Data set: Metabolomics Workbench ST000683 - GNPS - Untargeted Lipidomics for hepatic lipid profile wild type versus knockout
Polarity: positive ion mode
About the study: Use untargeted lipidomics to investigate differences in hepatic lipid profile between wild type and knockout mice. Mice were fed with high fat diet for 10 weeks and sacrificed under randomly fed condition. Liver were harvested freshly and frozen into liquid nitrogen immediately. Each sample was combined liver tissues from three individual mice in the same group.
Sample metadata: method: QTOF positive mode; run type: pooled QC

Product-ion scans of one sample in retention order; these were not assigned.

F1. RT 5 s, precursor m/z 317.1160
ions = [(256.959, 100), (98.974, 8), (257.003, 7), (59.063, 7), (282.243, 7), (102.090, 6), (275.149, 6), (216.125, 6), (214.950, 6), (276.065, 6), (179.086, 5), (300.215, 5), (300.252, 5), (257.108, 4), (264.233, 4), (142.084, 4), (197.095, 4), (219.073, 4)]

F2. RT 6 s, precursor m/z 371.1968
ions = [(371.200, 100), (59.063, 61), (311.035, 10), (197.100, 10), (129.054, 8), (294.008, 5), (312.284, 5), (354.347, 5), (311.174, 4), (354.301, 4), (293.024, 4), (88.116, 4), (111.043, 4), (213.063, 4), (259.193, 4), (179.091, 4), (251.003, 3), (241.181, 3)]

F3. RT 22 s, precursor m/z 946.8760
ions = [(946.868, 100), (601.519, 10), (88.113, 8), (625.524, 4), (649.527, 3), (647.501, 3), (929.773, 3), (624.237, 2), (786.067, 2), (678.090, 2), (887.376, 2), (527.172, 2), (930.324, 2), (787.032, 2), (929.018, 2), (929.269, 2), (787.081, 2), (887.269, 2)]

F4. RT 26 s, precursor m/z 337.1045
ions = [(337.107, 100), (138.938, 21), (236.915, 18), (238.915, 15), (136.940, 6), (140.936, 6), (239.066, 1), (112.893, 1), (178.871, 1), (157.042, 1), (237.920, 1), (277.124, 1), (234.912, 1), (59.063, 1), (136.977, 1), (94.929, 1), (176.877, 1), (96.928, 1)]

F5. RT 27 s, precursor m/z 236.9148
ions = [(138.938, 100), (136.940, 42), (236.915, 38), (98.976, 3), (176.877, 2), (154.976, 2), (158.991, 2), (160.070, 2), (195.110, 1)]

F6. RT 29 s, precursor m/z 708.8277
ions = [(453.169, 100), (425.136, 80), (316.920, 15), (427.139, 14), (610.908, 14), (648.888, 12), (610.863, 12), (428.141, 11), (708.834, 10), (426.136, 10), (332.894, 9), (691.253, 8), (429.144, 8), (649.156, 7), (528.856, 7), (648.791, 6), (649.216, 6), (427.120, 6)]

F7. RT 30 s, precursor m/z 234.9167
ions = [(136.940, 100), (234.919, 29), (179.106, 8), (133.065, 2), (175.146, 2), (127.055, 1), (57.078, 1), (177.128, 1), (165.086, 1), (135.085, 1), (218.106, 1)]

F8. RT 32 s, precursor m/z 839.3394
ions = [(453.167, 100), (425.136, 47), (839.342, 15)]

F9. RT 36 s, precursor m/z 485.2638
ions = [(485.265, 100), (71.062, 32), (425.131, 3), (284.179, 2), (283.173, 1), (468.359, 1), (124.992, 1), (245.046, 1), (450.355, 1), (185.006, 1)]

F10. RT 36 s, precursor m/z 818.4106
ions = [(415.213, 100), (432.239, 57), (818.414, 36), (387.181, 29), (404.207, 19), (119.086, 9), (281.138, 6), (135.080, 2), (267.123, 2), (397.202, 1), (105.071, 1), (295.120, 1)]

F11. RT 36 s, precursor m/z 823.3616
ions = [(437.194, 100), (823.367, 36), (409.162, 28), (453.169, 4)]

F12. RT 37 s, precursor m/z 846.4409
ions = [(415.212, 100), (432.238, 57), (846.443, 22), (119.086, 13), (281.139, 12), (135.081, 5), (397.202, 4), (295.119, 4), (413.896, 2)]

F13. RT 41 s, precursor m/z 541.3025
ions = [(541.299, 100), (127.097, 72), (127.120, 5), (416.226, 3), (85.076, 3), (110.071, 2), (390.078, 1), (126.112, 1), (456.176, 1), (119.087, 1), (437.182, 1), (125.109, 1), (415.194, 1), (135.076, 1), (256.002, 1), (126.103, 1), (523.300, 1), (328.203, 1)]

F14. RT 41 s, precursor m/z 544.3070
ions = [(544.304, 100), (130.098, 84), (130.159, 23), (527.380, 21), (129.103, 18), (112.087, 12), (129.141, 6), (87.057, 5), (70.067, 5), (415.256, 5), (484.122, 4), (133.085, 4), (415.214, 3), (177.109, 3), (491.140, 2), (526.340, 2), (509.318, 2), (396.286, 2)]

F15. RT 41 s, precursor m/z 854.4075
ions = [(438.197, 100), (439.199, 98), (854.408, 96), (437.194, 51), (440.201, 49), (837.418, 4), (837.391, 2), (454.178, 2), (436.806, 1), (453.167, 1), (432.237, 1)]

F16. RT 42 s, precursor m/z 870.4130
ions = [(455.169, 100), (456.172, 81), (454.171, 41), (453.168, 21)]

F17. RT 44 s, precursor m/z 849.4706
ions = [(417.217, 100), (416.216, 93), (415.209, 57), (434.244, 56), (433.241, 54), (418.219, 54), (435.248, 27), (432.238, 24), (119.085, 15), (437.192, 12), (120.089, 7), (435.172, 6), (281.138, 5), (282.142, 5), (135.080, 3), (283.142, 3), (453.168, 3), (136.084, 2)]

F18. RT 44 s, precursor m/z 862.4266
ions = [(415.212, 100), (432.238, 55), (431.207, 50), (448.236, 32), (297.133, 29), (430.233, 14), (447.260, 11), (119.085, 8), (281.140, 6), (429.229, 6), (433.246, 5), (446.246, 5), (279.118, 4), (416.212, 4), (454.171, 4), (563.510, 4), (417.217, 3), (826.336, 3)]

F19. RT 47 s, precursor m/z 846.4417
ions = [(415.211, 100), (432.238, 33), (846.443, 17), (119.086, 10), (281.138, 8), (135.080, 3), (397.200, 2), (295.117, 2)]

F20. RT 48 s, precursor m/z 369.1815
ions = [(313.121, 100), (369.186, 93), (257.058, 16), (83.049, 11), (175.016, 10), (227.050, 6), (352.276, 5), (129.068, 3), (128.065, 3), (147.116, 3), (352.290, 2), (133.104, 2), (105.068, 2), (133.065, 2), (351.245, 2), (57.070, 2), (248.139, 1), (88.113, 1)]

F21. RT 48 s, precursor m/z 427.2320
ions = [(427.236, 100), (59.063, 16), (284.184, 2), (410.331, 1), (185.121, 1), (410.199, 1), (367.069, 1), (88.118, 1), (247.146, 1)]

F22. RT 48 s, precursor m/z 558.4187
ions = [(558.420, 100), (498.208, 19), (541.392, 16), (415.247, 8), (523.360, 7), (133.084, 5), (457.232, 5), (415.272, 4), (143.121, 4), (143.153, 3), (497.201, 3), (363.137, 3), (541.257, 3), (89.061, 3), (556.659, 3), (144.155, 2), (364.140, 2), (119.084, 2)]

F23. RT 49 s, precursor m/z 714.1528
ions = [(654.131, 100), (714.153, 74), (610.140, 26), (672.142, 8), (537.115, 3), (616.171, 1)]

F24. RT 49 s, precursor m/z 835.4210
ions = [(421.219, 100), (835.419, 63), (437.192, 11), (420.216, 3), (287.145, 2)]

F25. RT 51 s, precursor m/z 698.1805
ions = [(638.159, 100), (698.181, 53), (594.167, 18), (521.140, 11), (656.169, 6), (498.150, 2), (579.148, 1)]

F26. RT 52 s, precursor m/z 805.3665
ions = [(437.195, 100), (805.374, 37), (391.180, 12), (421.219, 3)]

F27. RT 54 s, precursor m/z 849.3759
ions = [(435.160, 100), (849.383, 43), (437.194, 41), (453.165, 10), (576.511, 10), (417.213, 6), (416.220, 6), (550.486, 5), (578.518, 4), (616.179, 4), (575.515, 4), (549.491, 2), (552.505, 2), (577.509, 2), (418.208, 2), (432.243, 2), (434.257, 2), (119.087, 1)]

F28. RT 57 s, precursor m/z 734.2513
ions = [(616.177, 100), (674.225, 26), (734.251, 11), (638.154, 4), (557.164, 1), (617.181, 1)]

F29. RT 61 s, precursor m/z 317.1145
ions = [(317.117, 100), (282.252, 42), (300.263, 15), (256.966, 4), (264.238, 3), (281.244, 3), (254.253, 3), (246.226, 2), (299.250, 2), (123.120, 2), (57.074, 1), (281.256, 1), (119.087, 1), (70.072, 1), (71.088, 1), (114.099, 1), (164.157, 1), (264.253, 1)]

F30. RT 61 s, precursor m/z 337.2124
ions = [(337.214, 100), (59.062, 73), (133.064, 8), (254.147, 4), (279.101, 4), (187.115, 3), (144.095, 3), (216.950, 2), (277.004, 1), (159.116, 1), (320.295, 1), (295.203, 1), (250.233, 1), (235.180, 1), (208.085, 1), (105.072, 1), (319.218, 1), (179.129, 1)]

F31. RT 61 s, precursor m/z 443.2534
ions = [(443.255, 100), (59.063, 35), (398.202, 2), (119.084, 2), (426.331, 2), (101.106, 2), (145.108, 2), (426.239, 1), (426.376, 1), (147.115, 1), (301.142, 1), (135.078, 1), (151.143, 1), (142.090, 1)]

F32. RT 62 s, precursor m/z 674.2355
ions = [(614.182, 100), (616.178, 32), (674.228, 15), (555.171, 2)]

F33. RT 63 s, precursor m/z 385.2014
ions = [(133.064, 100), (251.130, 51), (385.198, 29), (235.135, 25), (367.185, 17), (325.169, 12), (368.297, 11), (130.051, 10), (59.062, 9), (171.116, 7), (213.167, 7), (129.064, 7), (324.959, 5), (119.083, 5), (368.380, 4), (368.404, 4), (239.231, 4), (233.115, 4)]

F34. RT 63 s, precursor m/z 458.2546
ions = [(458.256, 100), (441.225, 95), (119.085, 41), (338.203, 28), (441.310, 19), (161.131, 12), (88.114, 9), (315.184, 8), (162.137, 8), (59.064, 8), (337.205, 7), (449.816, 6), (133.101, 6), (441.342, 6), (133.062, 5), (423.317, 4), (405.354, 4), (399.253, 4)]

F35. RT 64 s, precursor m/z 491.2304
ions = [(491.230, 100), (59.063, 9), (432.226, 9), (473.358, 7), (408.245, 5), (361.136, 3), (435.182, 3), (431.123, 3), (431.169, 3), (431.206, 3), (235.058, 3), (432.212, 2), (432.246, 2), (409.182, 2), (135.085, 1), (371.200, 1)]

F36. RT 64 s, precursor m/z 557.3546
ions = [(101.107, 100), (497.228, 54), (143.117, 44), (498.201, 30), (143.156, 30), (456.278, 29), (456.293, 27), (497.176, 23), (453.196, 23), (371.228, 22), (540.405, 19), (497.264, 17), (279.097, 14), (540.357, 14), (321.214, 13), (372.229, 13), (437.218, 10), (59.064, 10)]

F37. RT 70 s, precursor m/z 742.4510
ions = [(568.339, 100), (742.448, 96), (184.073, 23), (550.328, 4), (638.162, 2), (616.180, 1)]

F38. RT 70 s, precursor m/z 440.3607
ions = [(423.332, 100), (283.174, 34), (289.148, 20), (89.060, 19), (133.085, 12), (423.222, 12), (381.260, 9), (119.083, 7), (177.093, 6), (177.107, 6), (155.075, 4), (239.142, 4), (423.196, 4), (405.344, 4), (387.293, 4), (59.062, 3), (273.141, 3), (221.148, 3)]

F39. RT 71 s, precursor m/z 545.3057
ions = [(184.073, 100), (185.076, 36), (527.332, 16), (125.000, 5), (86.098, 3), (543.608, 2)]

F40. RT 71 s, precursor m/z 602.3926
ions = [(544.340, 100), (184.073, 33), (602.392, 19), (526.328, 4)]

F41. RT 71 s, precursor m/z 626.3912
ions = [(568.340, 100), (184.073, 29), (626.392, 20), (550.330, 3)]

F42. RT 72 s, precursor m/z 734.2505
ions = [(616.176, 100), (674.229, 21), (734.251, 11), (557.163, 1), (617.176, 1)]

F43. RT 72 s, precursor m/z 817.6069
ions = [(544.340, 100), (817.605, 15), (184.073, 12), (799.422, 2), (526.329, 2), (566.317, 2), (568.344, 1), (799.393, 1), (542.322, 1)]

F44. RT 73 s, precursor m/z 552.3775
ions = [(494.324, 100), (552.371, 19), (184.073, 10), (476.312, 7), (274.273, 7), (104.107, 2), (535.257, 2), (311.256, 1), (492.776, 1)]

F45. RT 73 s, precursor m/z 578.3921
ions = [(520.339, 100), (184.073, 34), (578.392, 18), (502.329, 3), (566.321, 2)]

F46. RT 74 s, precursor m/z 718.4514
ions = [(544.339, 100), (718.451, 85), (184.072, 28), (616.172, 21), (617.179, 5), (526.327, 4), (542.600, 1)]

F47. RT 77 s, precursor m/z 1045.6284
ions = [(544.341, 100), (1045.629, 91), (520.340, 48), (184.074, 11), (526.336, 3), (568.346, 2), (545.349, 1)]

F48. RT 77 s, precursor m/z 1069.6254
ions = [(1069.635, 100), (544.340, 76), (568.340, 26), (184.073, 7), (567.323, 3), (526.338, 2), (566.320, 2), (550.341, 2), (542.320, 2), (543.324, 2), (545.339, 1)]

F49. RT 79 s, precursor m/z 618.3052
ions = [(618.305, 100), (559.169, 19), (558.290, 12), (502.259, 5), (455.189, 4), (319.193, 4), (558.162, 2), (499.216, 2), (104.108, 2), (443.186, 2), (500.153, 2), (439.200, 1)]

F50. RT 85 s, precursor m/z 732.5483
ions = [(732.547, 100), (614.181, 13), (547.333, 12), (672.233, 3), (133.086, 3), (715.518, 2), (177.111, 2), (616.175, 1), (89.060, 1), (615.185, 1), (221.138, 1), (730.214, 1), (503.309, 1)]

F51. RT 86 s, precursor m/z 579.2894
ions = [(301.140, 100), (521.340, 79), (579.294, 22), (184.071, 8), (520.338, 8), (503.330, 4), (300.186, 2), (185.076, 1), (519.317, 1), (562.274, 1), (452.181, 1), (519.682, 1), (451.168, 1)]

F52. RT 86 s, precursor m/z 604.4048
ions = [(546.354, 100), (184.073, 29), (604.406, 18), (528.347, 4)]

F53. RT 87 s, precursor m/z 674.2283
ions = [(616.175, 100), (614.181, 60), (674.228, 26), (557.164, 5), (555.164, 2)]

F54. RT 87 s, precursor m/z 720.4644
ions = [(546.353, 100), (720.466, 86), (184.072, 25), (616.176, 24), (660.139, 9), (618.185, 4), (674.233, 4), (528.345, 4), (617.164, 3), (521.143, 2), (660.201, 1), (124.997, 1), (544.610, 1)]

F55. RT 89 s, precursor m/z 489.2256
ions = [(489.230, 100), (59.063, 16), (472.278, 8), (105.071, 6), (416.219, 6), (357.284, 3), (392.338, 3), (119.084, 2), (375.117, 2), (119.048, 2), (429.150, 2), (409.358, 2), (454.260, 1), (249.116, 1), (429.263, 1), (317.176, 1), (369.170, 1), (341.135, 1)]

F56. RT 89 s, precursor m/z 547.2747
ions = [(184.073, 100), (185.076, 25), (529.347, 12), (125.000, 4), (545.619, 2), (86.098, 2), (530.375, 2)]

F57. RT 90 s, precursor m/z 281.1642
ions = [(151.028, 100), (150.026, 87), (149.024, 59), (281.163, 24), (207.092, 19), (206.090, 8), (205.087, 6), (122.033, 5), (121.026, 4), (263.244, 2), (123.037, 2), (263.208, 2), (135.122, 2), (166.091, 2), (161.026, 2), (98.975, 1), (95.085, 1), (94.038, 1)]

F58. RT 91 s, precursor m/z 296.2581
ions = [(149.024, 100), (279.160, 22), (205.086, 19), (296.259, 7), (121.029, 3), (278.271, 1)]

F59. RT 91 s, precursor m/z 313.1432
ions = [(149.023, 100), (91.056, 61), (313.145, 40), (205.087, 30), (296.232, 5), (212.134, 5), (254.157, 4), (121.028, 4), (170.116, 3), (212.057, 3), (295.196, 3), (296.147, 2), (295.222, 2), (65.043, 2), (184.091, 2), (181.087, 2), (296.192, 2), (296.223, 2)]

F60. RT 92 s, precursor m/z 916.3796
ions = [(916.380, 100), (638.155, 61), (518.317, 12), (594.168, 6), (656.169, 4), (630.197, 4), (521.136, 3), (630.170, 3), (856.449, 2), (496.334, 2), (519.319, 2), (459.245, 2), (637.171, 2), (184.078, 1), (568.327, 1), (534.279, 1), (616.194, 1), (534.312, 1)]
